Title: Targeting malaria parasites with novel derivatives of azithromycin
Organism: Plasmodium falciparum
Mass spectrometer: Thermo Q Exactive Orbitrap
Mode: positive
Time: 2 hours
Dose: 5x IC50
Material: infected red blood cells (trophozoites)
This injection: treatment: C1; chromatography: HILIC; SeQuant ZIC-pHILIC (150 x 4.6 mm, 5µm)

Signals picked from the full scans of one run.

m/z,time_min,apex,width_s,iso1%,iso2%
428.426,0.07,2.9e4,4,-,-
862.808,0.14,2.6e4,17,-,-
340.294,0.19,2.8e4,25,-,-
453.396,0.21,2.9e4,11,-,-
227.213,0.56,3.0e4,10,-,-
227.131,0.56,2.9e4,17,-,-
251.164,0.58,3.3e4,5,-,-
340.718,0.58,2.7e4,37,-,-
300.203,0.66,2.6e4,11,-,-
340.325,0.68,3.1e4,12,51,-
362.241,0.73,2.5e4,17,-,-
340.315,0.79,3.2e4,31,-,-
428.425,0.84,3.6e4,4,-,-
227.138,0.84,3.5e4,4,-,-
340.338,0.84,3.1e4,5,-,-
160.097,0.84,3.1e4,6,-,-
506.874,0.84,3.0e4,9,-,-
280.162,0.86,2.9e4,6,-,-
88.076,0.86,2.7e4,5,-,-
365.206,1.01,2.8e4,17,-,-
705.838,1.03,3.0e4,9,-,-
227.213,1.03,3.0e4,18,-,-
392.287,1.08,3.5e4,5,-,-
116.107,1.08,2.7e4,6,-,-
340.717,1.08,2.7e4,6,-,-
340.328,1.11,3.0e4,7,-,-
453.258,1.18,2.6e4,33,-,-
217.180,1.21,2.5e4,14,-,-
312.217,1.23,2.9e4,16,-,-
173.081,1.24,2.8e4,65,-,-
340.804,1.24,2.5e4,62,-,-
218.110,1.26,2.8e4,23,-,-
340.717,1.29,2.7e4,20,-,-
165.055,1.31,3.1e4,19,-,-
340.315,1.33,3.5e4,22,-,-
193.095,1.33,3.1e4,9,-,-
340.190,1.41,3.7e4,13,-,-
453.396,1.41,3.1e4,5,-,-
758.820,1.41,2.8e4,9,-,-
877.803,1.46,3.2e4,27,-,-
250.188,1.46,2.8e4,13,-,-
173.128,1.48,2.5e4,19,-,-
340.294,1.49,2.9e4,8,-,-
453.429,1.49,2.5e4,15,-,-
227.138,1.53,2.6e4,14,-,-
227.214,1.56,3.2e4,5,-,-
453.451,1.56,2.9e4,6,-,-
340.203,1.58,2.7e4,10,-,-
277.179,1.59,2.6e4,5,-,-
340.717,1.66,2.8e4,35,-,-
452.359,1.73,3.4e4,19,-,-
183.065,1.74,3.4e4,26,-,-
296.051,1.76,3.3e4,25,-,-
227.131,1.76,2.6e4,6,-,-
340.190,1.83,4.0e4,4,-,-
284.222,1.83,3.0e4,23,-,-
227.138,1.83,2.9e4,10,-,-
453.238,1.83,2.7e4,4,-,-
342.265,1.84,3.7e4,14,-,-
428.425,1.84,3.4e4,7,-,-
340.340,1.84,3.2e4,5,-,-
340.294,1.84,2.9e4,5,-,-
172.133,1.84,2.7e4,10,-,-
227.219,1.84,2.7e4,10,-,-
340.327,1.93,3.9e4,5,-,-
227.212,1.93,3.0e4,5,-,-
453.221,1.93,3.0e4,4,-,-
590.856,1.93,2.8e4,15,-,-
559.857,1.93,2.5e4,9,-,-
227.156,1.94,2.5e4,18,-,-
343.306,1.96,5.8e4,18,-,-
352.253,1.98,3.2e4,9,-,-
842.800,1.99,3.4e4,39,-,-
244.263,1.99,3.4e4,45,-,-
177.055,2.03,2.7e4,15,-,-
643.838,2.06,2.5e4,18,-,-
317.172,2.08,2.6e4,31,-,-
239.127,2.09,4.6e4,56,-,-
389.812,2.13,2.8e4,7,-,-
340.315,2.16,3.6e4,86,-,-
453.429,2.16,2.9e4,20,-,-
926.788,2.21,3.0e4,4,-,-
340.329,2.23,4.6e4,6,-,-
227.213,2.23,3.6e4,10,-,-
340.178,2.23,3.2e4,28,36,-
453.450,2.23,3.1e4,6,-,-
227.130,2.23,2.7e4,6,-,-
173.128,2.24,2.5e4,29,-,-
362.241,2.29,3.2e4,20,-,-
453.396,2.29,3.1e4,7,-,-
340.191,2.34,4.9e4,18,-,-
453.239,2.34,4.0e4,18,-,-
227.138,2.34,3.9e4,5,-,-
392.286,2.34,3.2e4,5,-,-
227.194,2.36,3.0e4,16,-,-
475.873,2.39,3.6e4,7,-,-
312.217,2.41,3.1e4,6,-,-
506.874,2.41,3.1e4,16,-,-
340.717,2.41,2.6e4,23,-,-
435.332,2.43,2.9e4,11,-,-
148.039,2.43,2.8e4,16,-,-
332.257,2.43,2.6e4,20,-,-
340.294,2.44,3.8e4,29,-,-
296.052,2.44,2.8e4,7,-,-
352.252,2.51,3.6e4,8,-,-
165.055,2.56,3.2e4,7,-,-
769.811,2.57,3.2e4,4,-,-
428.425,2.57,3.0e4,6,-,-
342.265,2.59,3.3e4,8,-,-
402.882,2.61,1.3e5,128,-,-
340.203,2.61,3.4e4,18,31,-
453.893,2.61,3.0e4,9,-,-
185.042,2.61,2.9e4,9,-,-
313.176,2.62,3.1e4,6,-,-
1010.763,2.62,3.0e4,13,-,-
453.449,2.62,2.9e4,6,-,-
873.800,2.64,2.8e4,14,-,-
358.892,2.66,5.4e4,113,-,-
822.796,2.67,2.5e4,7,-,-
915.795,2.69,2.9e4,9,-,-
592.800,2.74,2.9e4,21,-,-
340.327,2.76,6.3e4,7,-,-
590.855,2.76,4.9e4,45,-,-
486.837,2.76,4.9e4,64,-,-
453.448,2.76,4.7e4,8,-,-
227.212,2.76,4.6e4,12,-,-
317.172,2.76,4.3e4,6,-,-
365.206,2.76,4.1e4,18,-,-
165.054,2.76,3.4e4,8,-,-
831.810,2.76,3.2e4,9,-,-
957.781,2.76,2.6e4,12,-,-
327.008,2.77,3.1e4,10,-,-
280.162,2.77,2.8e4,21,-,-
453.257,2.79,2.8e4,18,-,-
199.169,2.81,4.6e4,42,-,-
658.774,2.84,5.0e4,16,-,-
769.811,2.84,2.7e4,16,-,-
236.074,2.87,2.5e4,9,-,-
789.819,2.89,4.7e4,55,-,-
342.265,2.89,4.5e4,5,-,-
251.164,2.89,3.8e4,23,-,-
177.091,2.89,3.7e4,12,-,-
495.883,2.89,3.6e4,13,-,-
317.172,2.89,3.4e4,19,-,-
221.117,2.89,3.4e4,9,-,-
165.055,2.89,3.2e4,19,-,-
185.042,2.89,2.9e4,12,-,-
150.112,2.89,2.9e4,22,-,-
614.809,2.89,2.5e4,14,-,-
190.107,2.89,2.5e4,19,-,-
331.755,2.91,6.7e4,48,-,-
428.425,2.91,3.8e4,15,-,-
508.847,2.96,4.2e4,55,-,-
172.133,2.97,2.9e4,16,-,-
422.891,2.97,2.5e4,14,-,-
831.810,3.01,5.8e4,18,-,-
822.793,3.01,3.3e4,25,-,-
579.865,3.02,6.0e4,62,-,-
537.874,3.02,5.1e4,41,-,-
401.247,3.02,2.6e4,7,-,-
946.794,3.04,4.3e4,25,-,-
150.027,3.04,3.3e4,33,-,-
570.848,3.06,6.7e4,101,-,-
130.966,3.06,3.3e4,24,-,-
873.800,3.07,4.4e4,30,-,-
727.819,3.07,3.1e4,11,-,-
224.100,3.07,2.8e4,24,-,-
351.751,3.09,1.0e5,116,-,-
349.265,3.09,2.9e4,42,-,-
348.773,3.09,2.8e4,8,-,-
674.836,3.11,6.1e4,30,-,-
685.829,3.11,3.7e4,22,-,-
663.848,3.12,7.3e4,41,-,-
842.801,3.12,4.5e4,33,-,-
926.786,3.12,3.3e4,32,-,-
218.110,3.12,2.8e4,10,-,-
552.811,3.14,5.9e4,64,-,-
747.830,3.14,4.9e4,21,-,-
340.191,3.14,3.9e4,11,-,-
145.142,3.14,2.7e4,7,-,-
453.239,3.14,2.6e4,20,-,-
968.774,3.17,4.8e4,50,-,-
241.154,3.17,3.5e4,46,-,-
227.212,3.17,3.5e4,28,-,-
559.856,3.17,2.9e4,20,-,-
800.811,3.19,1.2e5,86,-,-
778.829,3.19,8.6e4,123,-,-
643.838,3.22,4.0e4,13,-,-
506.873,3.22,3.6e4,10,-,-
235.118,3.22,2.6e4,6,-,-
1052.757,3.24,3.7e4,34,-,-
312.217,3.24,2.8e4,8,-,-
217.180,3.24,2.7e4,5,-,-
621.856,3.25,6.9e4,76,-,-
698.543,3.25,3.9e4,22,-,-
142.086,3.25,2.6e4,11,-,-
906.774,3.25,2.5e4,13,-,-
340.881,3.27,2.0e5,181,-,-
548.866,3.27,1.4e5,111,-,-
405.199,3.27,3.8e4,61,-,-
